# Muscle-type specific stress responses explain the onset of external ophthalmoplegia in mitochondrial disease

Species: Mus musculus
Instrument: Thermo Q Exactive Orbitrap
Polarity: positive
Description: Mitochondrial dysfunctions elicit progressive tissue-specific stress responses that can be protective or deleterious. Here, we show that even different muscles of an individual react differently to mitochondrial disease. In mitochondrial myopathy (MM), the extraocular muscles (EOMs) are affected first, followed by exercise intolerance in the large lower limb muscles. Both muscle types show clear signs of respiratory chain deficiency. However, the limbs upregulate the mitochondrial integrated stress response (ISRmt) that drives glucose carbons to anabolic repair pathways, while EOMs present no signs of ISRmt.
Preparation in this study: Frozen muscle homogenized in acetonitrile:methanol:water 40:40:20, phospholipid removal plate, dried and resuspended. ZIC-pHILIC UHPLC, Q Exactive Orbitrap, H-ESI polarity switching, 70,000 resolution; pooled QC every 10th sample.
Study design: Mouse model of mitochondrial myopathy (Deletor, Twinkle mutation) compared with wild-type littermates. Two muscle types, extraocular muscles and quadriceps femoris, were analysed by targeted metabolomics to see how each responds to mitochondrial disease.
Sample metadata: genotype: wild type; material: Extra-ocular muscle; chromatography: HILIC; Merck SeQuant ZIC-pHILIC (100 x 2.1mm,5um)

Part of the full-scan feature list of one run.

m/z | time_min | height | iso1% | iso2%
205.035 | 11.89 | 1.6e5 | - | -
254.042 | 11.89 | 1.4e5 | - | -
399.144 | 11.90 | 2.1e6 | 19 | 4
164.008 | 11.90 | 9.7e5 | - | -
253.008 | 11.90 | 8.8e5 | 9 | -
219.098 | 11.90 | 4.7e5 | - | -
393.018 | 11.90 | 2.8e5 | - | -
290.146 | 11.90 | 2.5e5 | - | -
156.071 | 11.90 | 2.0e5 | - | -
158.165 | 11.90 | 2.0e5 | - | -
162.087 | 11.90 | 1.7e5 | - | -
185.990 | 11.90 | 1.4e5 | - | -
250.093 | 11.90 | 1.4e5 | - | -
262.140 | 11.90 | 1.2e5 | - | -
157.080 | 11.92 | 1.8e6 | 9 | -
110.071 | 11.92 | 6.5e5 | - | -
357.056 | 11.92 | 4.7e5 | - | -
304.161 | 11.92 | 4.4e5 | - | -
180.087 | 11.92 | 3.2e5 | - | -
609.084 | 11.92 | 3.2e5 | 27 | -
157.074 | 11.92 | 2.9e5 | - | -
274.990 | 11.92 | 1.8e5 | - | -
384.150 | 11.92 | 1.7e5 | - | -
160.157 | 11.92 | 1.6e5 | - | -
158.208 | 11.92 | 1.2e5 | - | -
402.056 | 11.94 | 3.8e5 | - | -
262.151 | 11.94 | 2.5e5 | - | -
145.050 | 11.94 | 1.9e5 | - | -
289.162 | 11.94 | 1.8e5 | - | -
245.074 | 11.96 | 2.1e5 | - | -
116.011 | 11.96 | 1.8e5 | - | -
156.083 | 11.96 | 1.7e5 | - | -
631.149 | 11.96 | 1.4e5 | - | -
234.145 | 11.96 | 1.1e5 | - | -
424.038 | 11.96 | 1.1e5 | - | -
278.063 | 11.98 | 2.5e6 | - | -
109.028 | 11.98 | 5.2e5 | - | -
260.053 | 11.98 | 2.7e5 | - | -
216.087 | 12.00 | 4.2e5 | - | -
276.155 | 12.00 | 4.0e5 | 19 | -
